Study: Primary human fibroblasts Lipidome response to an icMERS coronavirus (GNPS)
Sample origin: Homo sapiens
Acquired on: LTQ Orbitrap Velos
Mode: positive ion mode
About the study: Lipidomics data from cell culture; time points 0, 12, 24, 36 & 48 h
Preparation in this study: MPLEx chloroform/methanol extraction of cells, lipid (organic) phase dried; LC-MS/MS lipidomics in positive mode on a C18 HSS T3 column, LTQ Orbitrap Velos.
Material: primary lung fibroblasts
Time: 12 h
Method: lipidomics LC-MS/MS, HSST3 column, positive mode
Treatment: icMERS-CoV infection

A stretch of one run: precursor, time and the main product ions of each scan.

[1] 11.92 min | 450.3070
191.0399  27
283.0912  53
376.3183  50
390.2599  34
391.2985  27
392.3172  999
415.2953  40
431.3337  46
432.4063  105
433.2923  60

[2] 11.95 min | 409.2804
311.2607  102
336.3075  122
349.1710  224
363.3567  176
373.2961  132
374.3143  107
377.3552  203
390.6892  78
391.3147  999
392.4015  195

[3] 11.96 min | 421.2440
109.1005  22
235.1184  78
236.1263  51
253.1287  42
291.1934  671
320.1832  36
337.1863  44
375.2502  246
376.2586  999
393.0850  29

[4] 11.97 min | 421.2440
319.1673  999
320.2396  28
337.1807  165
375.2834  72
376.2672  108
403.2866  32

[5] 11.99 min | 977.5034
665.4622  118
693.4127  108
865.6226  89
877.6031  115
917.6545  249
942.5394  329
949.1613  86
959.6320  285
960.6106  142
977.5143  999

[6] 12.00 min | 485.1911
102.0911  857
123.0411  482
181.0828  314
184.1690  422
195.0989  368
221.1497  663
233.1505  999
245.1498  451
265.1758  353
343.1284  359

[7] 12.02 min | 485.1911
265.2518  177
396.3424  174
425.3583  664
426.2425  268
427.4167  350
453.4120  270
467.3662  999
468.3341  830
474.4463  188
476.7208  458

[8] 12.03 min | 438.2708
96.0806  171
106.8813  57
291.1923  98
298.2001  344
308.1972  214
309.1995  493
338.2315  999
375.2476  411
392.2569  75
393.2568  731

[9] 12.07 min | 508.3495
223.1694  139
421.3858  55
448.4518  36
450.3366  59
476.4767  41
489.6511  22
490.4926  192
491.4022  999
492.2978  28
499.8015  28

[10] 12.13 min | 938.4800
101.0595  999
102.0628  139
111.0437  138
115.0751  133
169.0852  158
187.0958  246
241.1430  201
287.1481  562
288.1517  323
301.1636  164

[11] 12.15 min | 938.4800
475.4008  246
487.3219  257
488.4051  341
489.3484  308
674.5447  426
675.5107  990
803.5740  271
861.6422  999
903.6487  386
921.5530  199

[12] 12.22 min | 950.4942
287.0909  142
301.1186  400
473.3155  110
487.3001  654
501.2856  363
673.4076  726
687.4225  999
815.4851  220
873.5481  894
933.5288  140

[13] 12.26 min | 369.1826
249.1658  21
309.1705  30
313.1885  999
313.9031  23
327.2487  36
337.2527  25
351.3326  169
352.3950  51

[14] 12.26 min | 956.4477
101.0596  999
111.0438  159
115.0752  198
169.0853  166
187.0959  191
227.1270  101
241.1427  226
287.1481  639
301.1637  261
956.4493  100

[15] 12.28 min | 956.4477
287.0986  190
301.1761  126
473.3549  207
487.2973  415
507.2848  147
659.4868  129
673.3910  999
693.3739  506
821.5297  150
879.4493  505

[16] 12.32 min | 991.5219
498.4865  289
640.5758  351
679.5142  397
693.4161  567
861.6521  618
895.3743  261
931.7014  515
959.6107  898
973.6763  999
974.7325  266

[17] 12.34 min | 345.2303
136.0265  50
210.2022  999
210.8774  77
226.2642  116
291.3158  377
292.3069  68
309.2949  535
313.2885  35
327.2701  276
328.3045  250

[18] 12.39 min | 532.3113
115.0083  102
201.0425  66
255.1236  450
315.1637  533
401.2466  96
443.3184  58
455.2950  686
461.2328  374
514.4271  176
515.3127  999

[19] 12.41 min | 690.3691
287.1634  367
373.2251  310
427.2971  314
473.3279  999
501.2456  235
559.3670  184
601.2849  330
613.4203  315
619.3902  230
673.5446  454

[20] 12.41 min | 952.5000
101.0596  999
102.0628  186
111.0438  219
115.0751  540
187.0959  320
241.1427  278
287.1480  349
288.1516  197
301.1636  373
302.1671  265

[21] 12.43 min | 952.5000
301.1210  278
487.3272  257
488.3328  311
489.3690  262
674.4630  239
675.4512  431
688.5109  466
689.4266  784
817.5325  260
875.5696  999

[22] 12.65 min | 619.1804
149.0254  289
193.0343  569
235.0845  100
261.2395  58
341.1097  133
385.1581  409
453.2832  111
533.2069  999
601.4302  155
602.4548  509

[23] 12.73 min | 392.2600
207.1121  22
290.1837  30
306.1808  83
307.1839  281
308.1970  999
374.2430  555

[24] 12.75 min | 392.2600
289.2020  22
290.2109  25
306.2470  40
307.2352  135
308.2387  212
374.2820  999
374.9620  43

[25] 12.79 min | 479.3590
341.3356  46
366.3259  40
392.2527  999
393.3133  36
419.3981  80
421.2768  178
447.3201  51
461.3251  239
462.3251  55
479.3660  155

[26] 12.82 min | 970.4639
101.0595  999
111.0438  367
115.0751  539
129.0543  155
169.0853  173
183.1008  185
187.0958  270
241.1426  262
287.1479  243
301.1635  236

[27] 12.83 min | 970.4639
287.1242  221
301.1449  383
487.2971  527
501.3713  358
507.2634  328
673.5126  351
687.4415  999
693.3650  522
707.5269  760
893.5907  866

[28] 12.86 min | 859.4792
227.1454  457
674.6530  349
772.5566  662
798.2577  395
799.5219  325
815.5197  370
827.4979  373
841.6964  999
842.7296  359
850.8733  428

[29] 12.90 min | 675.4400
105.0697  43
111.0436  36
133.0856  343
155.0697  39
177.1115  103
199.0958  38
227.1997  999
243.1218  38
287.1474  39
331.1749  38

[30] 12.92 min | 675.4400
227.2057  121
615.2064  37
622.9824  21
657.7528  46
658.6222  340
667.0809  999

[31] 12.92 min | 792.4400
111.0438  63
115.0752  999
129.0542  80
147.0648  24
183.1010  201
201.1113  251
227.1997  32
255.1582  248
315.1792  402
401.2159  35

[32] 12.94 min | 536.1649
149.0447  527
167.0551  156
221.0838  108
223.0632  103
281.0508  580
299.0614  999
341.0172  85
344.9757  248
359.0280  155
415.0359  412

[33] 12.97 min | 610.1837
105.0698  363
149.0446  445
221.0838  545
239.0943  333
281.0506  280
285.0092  971
299.0612  498
355.0692  999
400.9842  258
418.9944  163

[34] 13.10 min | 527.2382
437.4685  274
467.4104  206
469.4260  599
483.5737  189
484.4694  134
492.3508  167
495.4456  999
497.4008  732
509.2966  972
510.2752  406

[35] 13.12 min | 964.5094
301.1390  331
315.1829  229
487.2810  360
501.3085  713
515.3462  137
687.4402  999
701.4431  657
815.5107  159
887.5436  977
947.5912  398

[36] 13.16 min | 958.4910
101.0596  120
111.0438  368
129.0544  478
132.0440  154
183.1010  348
201.1114  999
255.1583  153
323.1382  663
329.1584  114
401.2160  205

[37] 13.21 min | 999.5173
665.4769  171
687.4512  77
807.8872  78
815.7882  81
851.6555  185
939.7649  75
941.5344  999
955.5421  106
981.7189  256
982.6788  89

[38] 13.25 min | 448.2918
364.2705  125
389.3708  26
390.2678  999
392.3361  27
413.1836  36
416.2678  33
430.3679  129
431.3936  91
432.1678  68
439.7406  28

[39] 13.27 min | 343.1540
205.2389  123
221.1888  297
243.1872  189
269.2185  173
283.1898  274
287.1439  556
297.3112  121
307.3189  128
311.3152  160
325.2655  999

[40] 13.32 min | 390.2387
223.1050  38
306.2481  999
307.1548  183
362.3025  53

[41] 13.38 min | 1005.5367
387.3193  305
629.7063  276
687.4839  409
739.4458  365
799.4661  320
835.5009  359
971.0084  384
973.7151  448
987.7643  999
988.6327  313

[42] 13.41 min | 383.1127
148.9579  584
217.0503  999
297.0461  937
323.2005  54
324.2659  39
347.3331  49
351.3165  50
364.3957  49
365.2619  303
366.3666  55

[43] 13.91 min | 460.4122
140.0713  80
321.3178  269
347.3337  76
348.3203  999
349.3494  26
404.2662  45
442.3519  26
443.2935  36

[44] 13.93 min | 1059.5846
569.3977  527
673.5330  519
711.4681  732
974.8309  650
979.5173  865
983.5995  550
999.8855  603
1001.8080  999
1024.8771  681
1030.8762  683

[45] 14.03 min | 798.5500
121.0645  181
133.0856  999
134.0890  257
177.1116  200
227.1998  234
233.1892  378
234.1926  290
277.2157  430
278.2188  374
279.2218  186

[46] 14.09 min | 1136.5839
101.0596  999
111.0439  288
115.0752  387
169.0852  196
183.1013  153
187.0961  395
241.1429  520
287.1486  486
301.1643  374
373.1845  137

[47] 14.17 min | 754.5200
121.0645  180
133.0856  999
134.0890  277
177.1116  210
227.1999  193
233.1893  315
234.1927  263
277.2159  395
278.2189  400
279.2220  190

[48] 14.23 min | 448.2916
99.0442  51
140.1430  999
207.1015  129
253.1605  53
306.1811  113
309.2764  127
330.8860  46
336.2874  103
390.2379  151
430.3274  50

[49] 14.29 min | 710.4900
121.0646  182
133.0856  999
134.0892  248
165.0903  171
177.1113  198
233.1889  252
234.1927  238
277.2156  366
278.2188  443
279.2224  216

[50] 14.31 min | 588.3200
133.0647  131
135.0802  999
136.0836  536
285.1481  174
286.1515  263
287.1541  155
325.1794  127
326.1826  268
327.1857  213
571.2949  367

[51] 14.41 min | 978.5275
101.0597  401
111.0440  361
115.0753  999
129.0545  273
183.1012  472
187.0962  178
201.1117  336
241.1432  170
255.1587  266
301.1642  174

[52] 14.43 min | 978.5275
301.1983  208
315.2050  301
501.3401  574
515.3842  385
701.5012  999
715.4944  296
829.5519  123
843.6749  60
901.6108  743
961.6561  55

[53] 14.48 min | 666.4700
133.0857  999
134.0889  303
177.1116  220
233.1895  245
234.1926  253
277.2159  397
278.2190  453
279.2220  271
564.3726  338
582.3832  238

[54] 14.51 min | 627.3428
309.2453  37
341.3185  106
489.3589  999
515.6154  40
551.5901  28
567.4122  95
569.4657  64
609.4993  169
610.4460  49
618.8003  73

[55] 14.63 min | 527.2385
425.4044  78
453.3935  151
467.4106  312
468.4347  87
469.4223  166
495.3481  143
508.4316  83
509.4444  999
510.4460  403
518.9433  125

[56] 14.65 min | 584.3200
264.1843  64
278.1632  124
301.1794  202
315.2569  89
445.8022  571
452.8096  904
545.8569  999
566.4632  95
567.4279  103
575.2828  108

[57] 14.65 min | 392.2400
222.1223  22
223.1266  24
224.1208  24
306.1806  248
307.1836  762
308.1859  999
374.2416  29
392.2439  346

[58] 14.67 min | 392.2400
223.1601  21
224.0991  27
289.2993  22
306.2301  298
307.2214  999
308.1950  592
309.1608  84
363.2277  56
364.2836  29
374.2956  111

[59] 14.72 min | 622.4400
121.0646  209
133.0857  999
134.0890  335
165.0906  245
177.1117  228
233.1895  261
234.1927  245
277.2159  434
278.2191  491
279.2222  317

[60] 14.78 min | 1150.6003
301.1272  255
487.2698  463
501.3778  590
673.4761  275
687.4608  972
701.4913  256
873.5686  767
887.5618  999
1015.7155  242
1073.6393  956

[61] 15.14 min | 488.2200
133.0856  131
140.1430  418
149.0224  164
235.0955  203
236.0990  259
237.1008  187
376.2814  224
402.1252  324
403.1278  999
471.1897  256

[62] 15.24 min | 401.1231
201.1314  349
299.3061  292
300.2592  536
301.2189  334
311.3121  133
329.2527  504
365.4100  163
369.3672  131
383.2166  999
384.3151  156

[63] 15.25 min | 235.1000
97.0880  219
137.0493  156
148.9842  211
151.0462  551
165.0814  784
179.1228  493
189.2162  160
193.1208  267
207.2122  314
217.1497  999

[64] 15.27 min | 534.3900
121.0644  321
133.0856  999
134.0890  463
165.0906  390
166.0938  256
233.1891  254
234.1926  273
277.2158  292
278.2191  420
279.2220  443

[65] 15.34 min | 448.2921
109.1004  47
121.0648  54
133.0857  300
140.1426  52
177.1111  64
219.1383  40
220.1421  62
227.1998  999
306.1832  46
390.2384  192

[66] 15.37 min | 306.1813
183.2019  35
184.1606  22
222.0984  104
223.0617  174
234.1604  13
264.2299  13
287.3262  29
288.2043  55
289.2021  23
306.1844  999

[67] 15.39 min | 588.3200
107.0490  94
135.0802  999
136.0835  509
137.0864  75
191.1061  347
192.1095  308
193.1122  90
326.1826  34
420.2227  44
421.2277  57

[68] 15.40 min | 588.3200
135.0469  77
419.2858  63
420.2706  239
421.2607  372
476.4417  208
477.3070  427
553.4026  161
570.5416  77
571.3758  999
579.8689  492

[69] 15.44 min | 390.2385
223.0955  42
306.1895  999
307.1277  193
362.2549  50

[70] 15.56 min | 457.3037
106.8842  147
123.1165  309
159.0056  124
166.2081  102
199.0724  999
221.1486  126
227.1992  108
257.1852  223
299.1606  614
325.1579  109

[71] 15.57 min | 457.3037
257.1599  28
397.2704  25
399.2527  999
401.2785  27
425.2119  40
439.3078  106

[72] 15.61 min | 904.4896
101.0597  999
111.0439  929
115.0753  439
129.0544  606
183.1011  741
187.0961  998
201.1116  398
241.1430  849
255.1585  315
301.1638  242

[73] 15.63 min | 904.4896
301.1774  294
441.3178  274
487.4115  442
501.3472  323
627.4384  200
641.4591  417
687.4503  999
773.4929  187
815.5349  244
827.5403  393

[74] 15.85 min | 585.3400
216.1546  477
298.2520  80
371.2716  999
372.2755  113
419.3288  88
475.3940  67
538.4201  72
567.4117  182
568.4324  379
569.4922  118

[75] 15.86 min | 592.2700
301.0943  145
453.2189  355
454.1832  133
460.3554  976
532.3890  104
533.4515  120
553.5758  999
574.4250  305
575.4448  291
583.2996  301

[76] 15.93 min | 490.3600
104.1069  539
133.0856  737
134.0890  299
165.0907  301
278.2187  271
279.2216  337
360.2085  422
361.2110  830
431.2157  999
473.3361  450

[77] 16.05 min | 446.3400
121.0645  160
133.0856  371
134.0891  166
165.0906  205
166.0938  191
279.2221  168
315.1783  140
316.1830  566
317.1849  999
429.3108  271

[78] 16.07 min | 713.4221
123.1166  142
159.0648  52
166.1586  41
202.1068  27
216.1223  999
242.1382  59
285.1801  23
298.2006  266
499.3002  184
713.4207  261

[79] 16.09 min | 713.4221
216.0817  745
298.1858  632
416.2497  125
499.3383  999
500.2979  46
538.4966  59
581.4530  514
678.5105  71
695.6556  69
704.4706  58

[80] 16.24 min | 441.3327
269.2126  116
309.2659  156
381.2259  327
383.3659  157
391.9682  376
392.9001  112
400.2351  117
409.3163  285
423.3480  999
424.4192  488

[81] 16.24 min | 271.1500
93.0698  65
121.0647  999
133.0858  225
147.0802  79
165.0907  489
177.1118  25
183.1012  24
209.1168  82
271.1512  97

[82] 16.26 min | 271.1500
89.0679  212
121.0889  84
133.0658  270
147.0862  29
165.0820  999
177.1022  424
183.1180  166
209.1093  557
227.1653  86
253.1919  90

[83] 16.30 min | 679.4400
103.0389  999
104.0422  120
147.0649  123
165.0906  102
233.1894  113
234.1928  79
235.1171  102
277.2159  229
278.2190  198
679.4481  170

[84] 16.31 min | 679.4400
235.1034  513
277.2249  596
278.2347  225
279.1549  247
321.2415  368
322.2509  170
549.3480  470
550.3544  251
661.4830  999
662.4813  959

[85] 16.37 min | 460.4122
140.1284  98
321.2878  318
347.3890  72
348.3180  999
349.3033  43
403.3418  44
404.3252  140
442.3680  168
443.3215  266
451.5496  155

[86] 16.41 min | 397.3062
163.1009  70
275.2271  81
337.2555  216
339.2183  66
341.2350  68
351.2808  94
361.4238  81
365.2978  91
379.2689  999
380.2665  108

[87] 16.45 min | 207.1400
101.0826  163
121.1385  157
135.1607  159
147.1363  157
149.1250  290
151.0790  721
163.1627  397
165.0883  390
179.2093  298
189.1280  999

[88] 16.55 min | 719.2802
371.2311  181
592.3051  60
659.5227  88
661.4022  71
666.5944  59
683.6893  61
701.4866  999
702.6592  217
710.3541  198
711.0125  58

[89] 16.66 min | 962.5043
209.1199  69
493.3203  851
737.5140  24
776.4292  37
777.5642  999
778.5632  20
944.9684  54
945.6350  223

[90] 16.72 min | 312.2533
183.0826  999
183.9222  23
245.2563  21
263.2385  41
270.2929  36
276.3028  24
281.2654  131
294.2659  157
295.3255  45

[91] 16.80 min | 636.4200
103.0388  999
104.0421  201
105.0429  92
121.0646  82
147.0647  79
233.1891  87
234.1924  88
277.2155  137
278.2188  139
279.2219  96

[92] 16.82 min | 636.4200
235.1220  105
236.0938  80
277.2183  97
278.2003  113
279.1887  107
322.2632  74
506.3175  112
507.3163  253
618.6356  126
619.4941  999

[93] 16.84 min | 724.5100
103.0388  360
121.0646  212
133.0857  999
134.0891  263
177.1116  183
247.2052  290
248.2085  296
291.2313  412
292.2347  429
293.2386  259

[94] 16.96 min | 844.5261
227.1719  999
235.1871  36
359.3053  44
487.4460  67
531.4308  59
575.5490  33
659.6958  173
826.5466  109
827.5505  515
835.7557  40

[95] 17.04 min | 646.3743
103.0389  117
133.0855  487
135.0801  999
177.1112  125
209.1166  294
255.2310  178
256.2364  79
419.2200  176
493.2531  77
502.4044  69

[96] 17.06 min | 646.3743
135.0084  66
419.2936  110
493.3833  43
535.3724  999
546.9200  27
554.1750  20
628.7178  90
629.5161  120
637.6967  343

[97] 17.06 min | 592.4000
103.0388  999
104.0420  230
105.0429  103
121.0645  121
165.0907  75
233.1890  85
234.1923  98
277.2159  72
278.2187  86
279.2212  64

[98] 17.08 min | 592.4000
235.0935  120
236.0891  86
277.2218  92
278.2177  93
279.1868  121
323.2661  95
462.2827  267
463.2795  493
574.5096  182
575.4477  999

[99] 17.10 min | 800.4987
227.1484  999
227.8336  61
487.3586  120
531.3918  67
701.0748  54
782.6052  72
783.5864  573
791.5464  33

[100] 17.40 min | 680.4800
133.0856  999
134.0889  274
165.0904  144
177.1116  283
178.1149  123
247.2051  145
248.2085  138
291.2312  302
292.2344  340
293.2370  221
